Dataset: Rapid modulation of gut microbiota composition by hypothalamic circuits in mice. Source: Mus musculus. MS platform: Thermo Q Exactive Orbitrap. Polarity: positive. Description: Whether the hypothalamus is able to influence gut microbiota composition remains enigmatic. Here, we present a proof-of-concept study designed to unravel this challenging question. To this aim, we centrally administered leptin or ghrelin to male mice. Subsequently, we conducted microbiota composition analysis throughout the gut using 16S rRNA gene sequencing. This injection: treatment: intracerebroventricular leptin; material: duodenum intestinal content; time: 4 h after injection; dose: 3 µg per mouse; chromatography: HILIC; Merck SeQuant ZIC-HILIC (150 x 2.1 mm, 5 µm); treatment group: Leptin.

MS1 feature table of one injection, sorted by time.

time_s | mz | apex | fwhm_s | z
1062 | 239.1486 | 3.2e4 | 29 | -
1062 | 89.1073 | 3.0e4 | 16 | -
1065 | 289.1866 | 3.3e5 | 16 | -
1065 | 235.0799 | 1.5e5 | 16 | -
1065 | 81.0472 | 1.0e5 | 26 | -
1065 | 292.1012 | 8.2e4 | 19 | -
1065 | 265.0904 | 7.0e4 | 19 | -
1065 | 398.1778 | 6.5e4 | 13 | -
1065 | 336.2437 | 6.2e4 | 16 | -
1065 | 81.0645 | 4.4e4 | 119 | -
1065 | 153.1134 | 3.9e4 | 13 | -
1068 | 333.1877 | 9.3e4 | 13 | -
1068 | 278.1279 | 7.1e4 | 32 | -
1068 | 303.1771 | 4.4e4 | 32 | -
1072 | 331.1972 | 1.4e5 | 19 | -
1072 | 304.1611 | 6.2e4 | 13 | -
1072 | 138.1025 | 4.2e4 | 26 | -
1075 | 513.3087 | 1.4e5 | 16 | 2
1075 | 167.1178 | 9.0e4 | 23 | -
1075 | 129.0740 | 6.9e4 | 64 | -
1075 | 158.0811 | 3.2e4 | 58 | -
1075 | 158.0924 | 3.1e4 | 187 | -
1078 | 144.9821 | 1.2e6 | 13 | -
1078 | 173.1648 | 4.7e4 | 23 | -
1081 | 302.2434 | 4.1e5 | 16 | 1
1081 | 319.1972 | 1.9e5 | 13 | -
1081 | 317.1928 | 1.4e5 | 23 | -
1081 | 81.0425 | 1.1e5 | 125 | -
1081 | 365.2391 | 9.1e4 | 13 | -
1081 | 243.1699 | 3.4e4 | 13 | -
1081 | 155.9738 | 3.3e4 | 32 | -
1081 | 226.9360 | 3.1e4 | 26 | -
1084 | 298.1481 | 1.3e5 | 13 | -
1084 | 275.1710 | 9.3e4 | 16 | -
1088 | 72.0808 | 4.7e5 | 77 | -
1088 | 349.2077 | 3.5e5 | 13 | -
1088 | 94.0620 | 3.0e5 | 13 | -
1088 | 144.6176 | 9.4e4 | 16 | -
1088 | 132.0968 | 8.9e4 | 19 | -
1088 | 371.1897 | 6.9e4 | 13 | -
1091 | 170.1651 | 7.1e5 | 19 | 1
1091 | 232.1402 | 4.4e5 | 16 | -
1091 | 61.0287 | 2.7e5 | 215 | -
1091 | 305.1816 | 1.8e5 | 16 | -
1091 | 199.1428 | 1.6e5 | 16 | -
1091 | 190.1314 | 6.1e4 | 13 | -
1091 | 327.1635 | 4.0e4 | 13 | -
1091 | 172.1080 | 3.7e4 | 45 | -
1094 | 141.1134 | 5.7e5 | 19 | -
1094 | 332.1922 | 7.0e4 | 16 | -
1097 | 218.1498 | 1.5e6 | 13 | 1
1097 | 74.0601 | 1.1e6 | 55 | -
1097 | 240.1315 | 2.1e5 | 13 | -
1097 | 347.2031 | 6.7e4 | 19 | -
1097 | 139.0977 | 6.4e4 | 113 | -
1097 | 262.1133 | 6.3e4 | 13 | -
1097 | 210.1124 | 3.6e4 | 55 | -
1097 | 122.0710 | 3.4e4 | 48 | -
1101 | 79.9897 | 6.8e5 | 19 | -
1101 | 185.1648 | 3.3e5 | 16 | -
1101 | 114.0341 | 1.0e5 | 19 | -
1104 | 289.1615 | 2.2e5 | 13 | -
1104 | 363.1981 | 6.2e4 | 16 | -
1104 | 348.3103 | 4.1e4 | 231 | -
1107 | 270.1421 | 2.7e5 | 16 | -
1107 | 303.1771 | 2.1e5 | 13 | -
1107 | 572.2419 | 9.2e4 | 22 | -
1107 | 355.1200 | 5.6e4 | 13 | -
1110 | 161.1284 | 1.4e6 | 13 | 1
1110 | 144.1019 | 2.7e5 | 22 | -
1110 | 246.1808 | 7.8e4 | 22 | -
1110 | 169.1425 | 6.0e4 | 13 | -
1113 | 79.9897 | 5.5e5 | 13 | -
1113 | 204.1341 | 5.4e5 | 16 | -
1113 | 226.1160 | 9.1e4 | 13 | -
1113 | 319.1720 | 8.5e4 | 13 | -
1113 | 175.1193 | 6.2e4 | 51 | -
1113 | 346.2081 | 4.5e4 | 26 | -
1117 | 246.1558 | 8.2e5 | 13 | -
1117 | 141.1134 | 5.2e5 | 29 | -
1117 | 284.1325 | 1.9e5 | 13 | -
1123 | 261.1554 | 2.6e5 | 16 | -
1123 | 335.1919 | 7.9e4 | 22 | -
1123 | 341.1560 | 7.3e4 | 19 | -
1123 | 283.1373 | 7.0e4 | 13 | -
1123 | 200.9965 | 3.3e4 | 132 | -
1126 | 206.1518 | 7.1e5 | 26 | 2
1126 | 218.1497 | 5.9e5 | 16 | 1
1126 | 275.1710 | 2.7e5 | 13 | -
1126 | 533.3250 | 1.0e5 | 13 | -
1126 | 297.1530 | 8.4e4 | 13 | -
1126 | 314.1454 | 7.1e4 | 22 | -
1129 | 376.2186 | 9.8e4 | 13 | -
1129 | 330.2073 | 7.9e4 | 19 | -
1133 | 175.1440 | 8.7e4 | 16 | -
1133 | 95.0572 | 3.3e4 | 219 | -
1136 | 234.1446 | 1.1e6 | 13 | 1
1136 | 144.9821 | 1.1e6 | 22 | -
1136 | 88.0757 | 9.9e5 | 19 | -
1136 | 82.0481 | 5.9e5 | 296 | -
1136 | 79.9897 | 5.8e5 | 35 | -
1136 | 256.1265 | 1.8e5 | 16 | -
1136 | 291.1659 | 5.4e4 | 13 | -
1136 | 81.0480 | 3.4e4 | 26 | -
1136 | 142.0611 | 3.2e4 | 129 | -
1136 | 226.1548 | 3.1e4 | 145 | -
1139 | 130.1590 | 9.9e5 | 48 | -
1139 | 150.0583 | 8.8e5 | 51 | -
1139 | 268.1037 | 5.1e5 | 979 | -
1139 | 83.0402 | 1.2e5 | 35 | -
1142 | 83.0589 | 8.6e5 | 16 | -
1142 | 156.1495 | 1.2e5 | 13 | -
1142 | 306.2787 | 8.0e4 | 640 | -
1142 | 230.1861 | 4.1e4 | 344 | -
1142 | 96.0574 | 3.9e4 | 51 | -
1142 | 506.4923 | 3.5e4 | 164 | -
1142 | 138.0549 | 3.4e4 | 457 | -
1142 | 138.0428 | 3.3e4 | 180 | -
1142 | 105.0740 | 3.2e4 | 35 | -
1142 | 184.1080 | 3.1e4 | 235 | -
1149 | 118.0662 | 2.4e5 | 13 | -
1149 | 93.0651 | 3.2e4 | 42 | -
1152 | 109.0761 | 7.7e4 | 23 | -
1155 | 190.9793 | 6.9e4 | 23 | -
1155 | 192.9762 | 3.5e4 | 16 | -
1161 | 144.1495 | 2.4e5 | 16 | -
1161 | 117.1385 | 6.0e4 | 26 | -
1161 | 127.1228 | 6.0e4 | 16 | -
1161 | 395.7154 | 5.8e4 | 16 | -
1161 | 172.1331 | 4.1e4 | 322 | -
1161 | 132.1069 | 3.5e4 | 29 | -
1161 | 240.9435 | 3.2e4 | 71 | -
1165 | 144.9821 | 1.2e6 | 58 | -
1165 | 171.1491 | 4.9e5 | 354 | 1
1165 | 135.0028 | 5.8e4 | 55 | -
1165 | 132.0966 | 4.7e4 | 64 | -
1165 | 396.3102 | 3.7e4 | 543 | -
1165 | 199.9171 | 3.7e4 | 77 | -
1168 | 123.0552 | 8.6e5 | 119 | -
1168 | 79.9897 | 5.3e5 | 48 | -
1168 | 95.0587 | 8.6e4 | 23 | -
1168 | 114.0983 | 7.4e4 | 19 | -
1168 | 134.0634 | 4.6e4 | 392 | -
1168 | 639.5743 | 3.9e4 | 421 | -
1168 | 180.0868 | 3.6e4 | 52 | -
1168 | 250.9027 | 3.4e4 | 87 | -
1171 | 141.1134 | 4.8e5 | 26 | -
1171 | 246.1808 | 1.0e5 | 13 | -
1171 | 82.9449 | 4.0e4 | 116 | -
1171 | 476.3059 | 3.2e4 | 96 | -
1171 | 164.9204 | 3.2e4 | 84 | -
1171 | 293.8955 | 3.1e4 | 42 | -
1171 | 164.0917 | 3.1e4 | 45 | -
1174 | 130.0863 | 1.4e6 | 276 | -
1174 | 107.9668 | 8.9e5 | 113 | -
1174 | 121.0648 | 1.9e5 | 231 | -
1174 | 192.9444 | 1.8e5 | 100 | -
1174 | 161.1648 | 1.7e5 | 16 | -
1174 | 121.0841 | 5.1e4 | 39 | -
1174 | 202.1549 | 4.6e4 | 155 | -
1174 | 96.0573 | 3.8e4 | 48 | -
1174 | 210.1123 | 3.1e4 | 81 | -
1178 | 148.9933 | 3.1e5 | 71 | -
1178 | 123.9407 | 2.0e5 | 109 | -
1178 | 165.9254 | 8.7e4 | 68 | -
1178 | 167.9224 | 3.1e4 | 68 | -
1178 | 114.0757 | 3.1e4 | 48 | -
1181 | 142.9480 | 6.0e4 | 132 | -
1181 | 183.9650 | 3.2e4 | 93 | -
1181 | 227.9254 | 3.1e4 | 52 | -
1184 | 378.2474 | 3.6e4 | 13 | -
1187 | 164.1070 | 3.5e4 | 81 | -
1190 | 131.1291 | 1.2e6 | 16 | -
1190 | 83.0810 | 1.2e5 | 26 | -
1190 | 114.1023 | 3.7e4 | 23 | -
1190 | 198.0042 | 3.1e4 | 52 | -
1194 | 150.0769 | 5.1e4 | 65 | -
1194 | 188.1280 | 3.1e4 | 354 | -
1197 | 130.1590 | 1.1e6 | 196 | -
1197 | 88.0757 | 1.1e6 | 45 | -
1197 | 208.9182 | 7.6e4 | 68 | -
1197 | 277.9216 | 4.5e4 | 58 | -
1197 | 250.9723 | 3.4e4 | 68 | -
1200 | 114.0629 | 2.1e5 | 51 | -
1200 | 113.0840 | 1.2e5 | 16 | -
1200 | 136.0870 | 9.5e4 | 13 | -
1200 | 156.1382 | 8.8e4 | 562 | -
1200 | 134.0690 | 8.3e4 | 16 | -
1200 | 175.9542 | 6.6e4 | 125 | -
1200 | 95.0634 | 3.4e4 | 39 | -
1200 | 132.0032 | 3.2e4 | 84 | -
1207 | 188.1757 | 8.9e5 | 19 | 1
1207 | 103.1229 | 1.8e5 | 16 | -
1216 | 141.1134 | 4.7e5 | 13 | -
1216 | 196.0038 | 7.7e4 | 19 | -
1216 | 198.9784 | 3.5e4 | 23 | -
1219 | 181.9881 | 3.6e5 | 19 | -
1219 | 230.2112 | 3.4e4 | 623 | -
1223 | 159.1491 | 2.0e5 | 19 | -
1226 | 79.9897 | 5.2e5 | 71 | -
1226 | 141.1134 | 4.5e5 | 19 | -
1229 | 181.0283 | 6.7e5 | 45 | -
1229 | 193.9736 | 3.1e5 | 55 | -
1229 | 184.0029 | 2.5e5 | 61 | -
1229 | 142.0975 | 1.3e5 | 16 | -
1229 | 186.0185 | 1.2e5 | 42 | -
1229 | 186.0073 | 8.4e4 | 39 | -
1229 | 220.9344 | 8.1e4 | 48 | -
1229 | 296.9704 | 6.9e4 | 32 | -
1229 | 171.0055 | 6.5e4 | 39 | -
1229 | 213.0181 | 6.5e4 | 35 | -
1229 | 207.9892 | 5.7e4 | 42 | -
1229 | 611.5429 | 4.2e4 | 325 | -
1229 | 255.9437 | 3.9e4 | 29 | -
1229 | 203.0086 | 3.6e4 | 64 | -
1229 | 200.0229 | 3.5e4 | 45 | -
1229 | 174.1600 | 3.2e4 | 23 | -
1235 | 227.0337 | 1.2e5 | 39 | -
1235 | 129.1385 | 5.8e4 | 26 | -
1239 | 208.0392 | 4.6e5 | 42 | 1
1239 | 225.0293 | 3.6e5 | 58 | -
1239 | 125.9859 | 2.1e5 | 45 | -
1239 | 102.0338 | 1.3e5 | 39 | -
1239 | 139.0178 | 8.2e4 | 39 | -
1239 | 251.9901 | 6.8e4 | 45 | -
1239 | 222.0548 | 5.3e4 | 32 | -
1239 | 313.9604 | 4.9e4 | 35 | -
1239 | 241.9613 | 4.5e4 | 77 | -
1239 | 182.0316 | 4.2e4 | 42 | -
1239 | 170.1175 | 3.8e4 | 489 | -
1239 | 222.9984 | 3.3e4 | 64 | -
1239 | 244.0350 | 3.3e4 | 61 | -
1239 | 329.9324 | 3.1e4 | 45 | -
1242 | 122.5470 | 1.0e5 | 35 | -
1242 | 210.9637 | 8.7e4 | 68 | -
1242 | 140.0015 | 5.7e4 | 42 | -
1242 | 312.9424 | 5.6e4 | 64 | -
1242 | 132.1071 | 3.5e4 | 39 | -
1242 | 96.0574 | 3.2e4 | 145 | -
1248 | 268.9802 | 7.7e4 | 87 | -
1248 | 237.9244 | 3.7e4 | 80 | -
1252 | 155.0926 | 2.1e5 | 22 | -
1252 | 83.0407 | 8.7e4 | 23 | -
1255 | 83.0581 | 3.1e5 | 71 | -
1264 | 81.0476 | 1.0e5 | 16 | -
1264 | 217.1545 | 4.6e4 | 71 | -
1264 | 137.1034 | 4.1e4 | 93 | -
1264 | 228.1341 | 3.5e4 | 341 | -
1264 | 174.1125 | 3.4e4 | 244 | -
1268 | 116.0706 | 1.6e6 | 103 | -
1268 | 123.0552 | 7.7e5 | 100 | -
1268 | 150.0583 | 6.4e5 | 58 | -
1268 | 141.1134 | 4.8e5 | 52 | -
1268 | 124.0757 | 8.9e4 | 897 | -
1277 | 81.0424 | 8.4e4 | 71 | -
1277 | 149.0710 | 3.1e4 | 167 | -
1281 | 110.0600 | 1.1e5 | 319 | -
1281 | 165.1122 | 3.3e4 | 39 | -
1284 | 83.0407 | 8.8e4 | 26 | -
1287 | 105.0740 | 3.1e4 | 58 | -
1290 | 88.0757 | 1.1e6 | 106 | 1
1290 | 110.0600 | 1.1e5 | 119 | -
1290 | 142.9480 | 5.8e4 | 167 | -
1290 | 132.9872 | 3.1e4 | 196 | -
1293 | 96.0443 | 1.6e5 | 524 | -
1293 | 174.1236 | 4.8e4 | 524 | -
1297 | 168.1230 | 1.7e5 | 588 | -
1297 | 118.0662 | 1.3e5 | 19 | -
1297 | 75.0571 | 3.5e4 | 138 | -
1297 | 85.0607 | 3.1e4 | 148 | -
1303 | 72.0809 | 1.3e6 | 13 | 1
1306 | 97.0396 | 7.2e4 | 758 | -
1309 | 79.9898 | 5.9e5 | 103 | -
1309 | 83.0407 | 1.2e5 | 19 | -
1309 | 111.0895 | 6.3e4 | 22 | -
1309 | 174.0851 | 4.6e4 | 22 | -
1309 | 376.3412 | 3.5e4 | 251 | -
1309 | 183.9651 | 3.1e4 | 103 | -
1309 | 243.9415 | 3.1e4 | 106 | -
1316 | 134.0712 | 3.1e4 | 196 | -
1322 | 76.0394 | 7.3e5 | 19 | -
1322 | 181.8993 | 3.2e4 | 154 | -
1322 | 218.9810 | 3.2e4 | 167 | -
1326 | 114.0624 | 1.8e5 | 80 | -
1326 | 175.1162 | 3.5e4 | 96 | -
1326 | 215.9796 | 3.4e4 | 96 | -
1332 | 83.0399 | 1.3e5 | 64 | -
1332 | 114.0335 | 5.9e4 | 112 | -
1335 | 144.9821 | 1.3e6 | 145 | -
1335 | 141.1134 | 5.0e5 | 55 | -
1335 | 151.0964 | 1.8e5 | 643 | -
1335 | 238.0991 | 7.0e4 | 328 | -
1335 | 142.9385 | 4.9e4 | 109 | -
1338 | 88.0757 | 1.1e6 | 35 | -
1338 | 634.5403 | 9.8e4 | 393 | 1
1338 | 269.1071 | 5.8e4 | 251 | -
1338 | 223.9615 | 4.5e4 | 67 | -
1342 | 150.0583 | 8.1e5 | 93 | -
1342 | 174.1349 | 9.8e4 | 19 | -
1342 | 638.5716 | 9.1e4 | 335 | -
1342 | 125.1073 | 6.9e4 | 341 | -
1342 | 121.0841 | 5.2e4 | 161 | -
1342 | 83.0663 | 3.9e4 | 35 | -
1342 | 190.1073 | 3.5e4 | 157 | -
1342 | 400.2950 | 3.3e4 | 87 | -
1342 | 152.0585 | 3.2e4 | 138 | -
1351 | 155.9738 | 4.0e4 | 321 | -
1351 | 161.1284 | 4.0e4 | 29 | -
1351 | 171.1127 | 3.3e4 | 135 | -
1358 | 114.0989 | 5.1e4 | 161 | -
1361 | 144.9821 | 1.4e6 | 38 | -
1361 | 182.9851 | 1.3e6 | 768 | -
1361 | 123.0552 | 6.8e5 | 366 | -
1361 | 141.1134 | 4.5e5 | 22 | -
1361 | 61.0399 | 2.5e5 | 318 | -
1361 | 114.0624 | 1.6e5 | 80 | -
1361 | 141.9581 | 7.7e4 | 498 | -
1361 | 226.9360 | 5.8e4 | 87 | -
1361 | 236.9068 | 3.5e4 | 58 | -
1361 | 175.1163 | 3.3e4 | 38 | -
1367 | 83.0407 | 9.8e4 | 42 | -
1367 | 154.9901 | 6.2e4 | 173 | -
1367 | 636.5542 | 4.0e4 | 334 | -
1367 | 140.1069 | 3.7e4 | 280 | -
1367 | 114.0345 | 3.6e4 | 22 | -
1367 | 663.5737 | 3.5e4 | 450 | -
1370 | 116.0706 | 1.6e6 | 45 | -
1370 | 130.1590 | 1.1e6 | 51 | -
1370 | 88.0757 | 1.1e6 | 38 | -
1370 | 76.0393 | 8.2e5 | 219 | -
1370 | 197.0007 | 5.1e5 | 335 | 1
1370 | 69.0448 | 1.8e5 | 682 | -
1370 | 209.9459 | 1.6e5 | 360 | -
1370 | 610.5401 | 9.2e4 | 466 | -
1370 | 201.9909 | 8.2e4 | 154 | -
1370 | 426.3210 | 5.8e4 | 157 | -
1370 | 267.9623 | 4.4e4 | 157 | -
1370 | 230.9149 | 3.8e4 | 157 | -
1370 | 195.0054 | 3.3e4 | 212 | -
1386 | 533.3251 | 1.2e5 | 13 | -
1386 | 175.9542 | 7.6e4 | 164 | -
1390 | 144.9821 | 1.3e6 | 19 | -
1390 | 79.9897 | 5.0e5 | 94 | -
1390 | 141.1134 | 4.5e5 | 19 | -
1390 | 158.9640 | 7.5e4 | 202 | -
1393 | 88.0757 | 1.0e6 | 38 | -
1393 | 123.0854 | 1.7e5 | 736 | -
1393 | 114.0622 | 1.3e5 | 155 | -
1393 | 90.9766 | 1.3e5 | 582 | -
1393 | 114.0628 | 1.1e5 | 22 | -
1396 | 208.9182 | 8.8e4 | 157 | -
1396 | 286.6917 | 7.2e4 | 32 | -
1396 | 250.9027 | 4.6e4 | 112 | -
1399 | 167.9224 | 4.0e4 | 157 | -
1399 | 293.8955 | 3.1e4 | 141 | -
1399 | 96.9218 | 3.1e4 | 167 | -
1402 | 165.9254 | 1.1e5 | 157 | -
1402 | 277.9217 | 7.0e4 | 35 | -
1412 | 130.1590 | 9.3e5 | 13 | -
1412 | 114.0629 | 1.1e5 | 94 | -
1415 | 254.6528 | 4.5e4 | 58 | -
1425 | 201.9756 | 2.3e5 | 65 | -
1425 | 188.9784 | 5.8e4 | 32 | -
1425 | 244.9975 | 5.0e4 | 68 | -
1425 | 96.0574 | 4.0e4 | 61 | -
1428 | 130.1590 | 1.0e6 | 29 | -
1428 | 88.0757 | 9.7e5 | 13 | -
1428 | 184.9855 | 8.9e5 | 49 | 1
1428 | 199.0011 | 4.0e5 | 45 | -
1428 | 139.9878 | 3.3e5 | 61 | -
1428 | 226.0119 | 3.1e5 | 49 | 1
1428 | 181.0143 | 1.6e5 | 58 | -
1428 | 200.9965 | 1.5e5 | 49 | -
1428 | 141.9833 | 1.2e5 | 65 | -
1428 | 243.0019 | 1.0e5 | 71 | -
1428 | 203.9710 | 1.0e5 | 61 | -
1428 | 183.0098 | 7.1e4 | 55 | -
1428 | 215.9836 | 5.9e4 | 52 | -
1428 | 211.9463 | 5.3e4 | 71 | -
1428 | 131.5334 | 4.9e4 | 26 | -
1428 | 182.0221 | 4.2e4 | 46 | -
1428 | 143.9584 | 4.2e4 | 36 | -
1428 | 111.0202 | 4.1e4 | 26 | -
1428 | 217.9793 | 3.8e4 | 77 | -
1428 | 140.9956 | 3.5e4 | 55 | -
1428 | 174.9567 | 3.5e4 | 45 | -
1441 | 88.0757 | 9.2e5 | 16 | -
1444 | 152.0584 | 3.2e4 | 58 | -
1448 | 152.0540 | 3.5e4 | 81 | -
1451 | 102.0549 | 3.6e5 | 55 | -
1451 | 61.0287 | 3.0e5 | 84 | -
1451 | 89.1073 | 9.7e4 | 23 | -
1451 | 175.1074 | 8.4e4 | 36 | -
1451 | 196.0968 | 6.1e4 | 42 | -
1451 | 210.1123 | 5.5e4 | 20 | -
1451 | 155.0814 | 5.4e4 | 248 | -
1451 | 114.0337 | 4.7e4 | 123 | -
1451 | 217.1546 | 3.9e4 | 103 | -
1454 | 130.1590 | 9.9e5 | 16 | -
1454 | 141.1134 | 4.6e5 | 74 | -
